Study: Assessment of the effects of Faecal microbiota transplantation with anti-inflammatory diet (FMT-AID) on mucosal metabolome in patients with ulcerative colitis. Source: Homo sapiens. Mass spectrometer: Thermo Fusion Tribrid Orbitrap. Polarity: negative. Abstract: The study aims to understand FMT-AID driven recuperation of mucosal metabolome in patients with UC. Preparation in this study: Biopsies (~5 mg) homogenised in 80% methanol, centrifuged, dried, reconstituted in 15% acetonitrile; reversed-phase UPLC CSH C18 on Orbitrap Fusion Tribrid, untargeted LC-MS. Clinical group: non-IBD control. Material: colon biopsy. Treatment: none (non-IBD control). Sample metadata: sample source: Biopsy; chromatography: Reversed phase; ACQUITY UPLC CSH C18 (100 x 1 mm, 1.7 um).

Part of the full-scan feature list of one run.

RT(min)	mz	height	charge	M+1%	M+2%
12.81	314.0236	7.9e3	-	-	-
12.81	168.0301	7.7e3	-	-	-
12.84	91.0049	4.6e4	-	-	-
12.87	160.8419	3.3e4	-	-	-
12.87	279.8568	1.2e4	-	-	-
12.87	309.8566	6.9e3	-	-	-
12.87	452.8626	6.6e3	-	-	-
12.87	389.0688	6.3e3	-	-	-
12.89	215.8685	6.4e4	-	-	-
12.89	176.9006	7.2e3	-	-	-
12.89	214.0486	6.6e3	-	-	-
12.92	173.5395	2.4e4	-	-	-
12.92	667.0926	1.6e4	-	-	-
12.92	269.8451	9.7e3	-	-	-
12.92	189.8707	9.7e3	-	-	-
12.92	231.8807	8.6e3	-	-	-
12.92	195.8108	8.1e3	-	-	-
12.92	136.9097	7.4e3	-	-	-
12.92	299.9192	7.0e3	-	-	-
12.92	137.8989	6.9e3	-	-	-
12.92	297.8620	5.8e3	-	-	-
12.95	244.8882	8.0e3	-	-	-
12.95	306.8588	7.9e3	-	-	-
12.98	91.0130	3.7e4	-	-	-
12.98	343.8673	1.1e4	-	-	-
12.98	185.8750	1.1e4	-	-	-
12.98	112.9877	8.7e3	-	-	-
12.98	96.9708	5.9e3	-	-	-
13.01	628.0706	1.1e4	-	-	-
13.01	281.8543	7.7e3	-	-	-
13.01	361.8726	7.0e3	-	-	-
13.04	146.9232	2.8e4	-	-	-
13.04	223.8489	8.5e3	-	-	-
13.04	390.8745	6.1e3	-	-	-
13.04	112.0039	5.8e3	-	-	-
13.07	90.9938	4.1e4	-	-	-
13.07	489.5715	1.2e4	-	-	-
13.07	116.9314	9.6e3	-	-	-
13.07	225.1133	7.2e3	-	-	-
13.10	174.8290	7.9e3	-	-	-
13.10	567.0529	6.7e3	-	-	-
13.13	173.1183	8.5e3	-	-	-
13.13	299.8414	6.9e3	-	-	-
13.16	284.9913	7.8e3	-	-	-
13.19	90.9943	3.6e4	-	-	-
13.19	497.5692	8.4e3	-	-	-
13.19	166.9985	6.6e3	-	-	-
13.19	183.0663	6.5e3	-	-	-
13.19	205.0871	5.9e3	-	-	-
13.19	393.8497	5.2e3	-	-	-
13.22	221.8518	8.3e3	-	-	-
13.25	165.0192	5.8e3	-	-	-
13.25	205.9327	5.8e3	-	-	-
13.28	324.5293	7.6e3	-	-	-
13.28	505.8361	7.0e3	-	-	-
13.31	154.9749	1.7e4	-	-	-
13.31	216.8893	8.4e3	-	-	-
13.34	174.0019	7.1e3	-	-	-
13.34	259.9097	6.5e3	-	-	-
13.34	197.0820	6.3e3	-	-	-
13.34	314.8741	6.1e3	-	-	-
13.37	188.9331	7.6e3	-	-	-
13.37	333.8958	7.2e3	-	-	-
13.37	628.0567	7.1e3	-	-	-
13.40	452.9229	7.7e3	-	-	-
13.40	299.9192	6.9e3	-	-	-
13.40	127.0035	6.9e3	-	-	-
13.43	114.0559	5.5e3	-	-	-
13.46	105.0191	1.2e4	-	-	-
13.46	182.0458	7.4e3	-	-	-
13.49	91.0132	3.6e4	-	-	-
13.49	315.8266	7.1e3	-	-	-
13.49	160.9765	6.7e3	-	-	-
13.52	567.0530	7.4e3	-	-	-
13.52	488.8288	6.0e3	-	-	-
13.52	100.9257	5.8e3	-	-	-
13.52	257.0070	5.7e3	-	-	-
13.52	176.0352	5.7e3	-	-	-
13.52	111.0450	5.6e3	-	-	-
13.58	91.0051	4.6e4	-	-	-
13.58	91.0128	3.6e4	-	-	-
13.58	90.9936	3.6e4	-	-	-
13.58	154.9748	1.9e4	-	-	-
13.58	105.0190	1.3e4	-	-	-
13.58	172.9578	5.2e3	-	-	-
13.61	174.9301	4.9e3	-	-	-
13.64	90.7730	7.4e3	-	-	-
13.64	166.0590	5.5e3	-	-	-
13.67	174.9603	8.2e3	-	-	-
13.70	91.0134	3.8e4	-	-	-
13.70	114.0559	6.1e3	-	-	-
13.70	154.9961	5.2e3	-	-	-
13.70	141.0304	4.9e3	-	-	-
13.73	148.9389	6.2e3	-	-	-
13.76	497.5690	1.1e4	-	-	-
13.76	227.1290	5.3e3	-	-	-
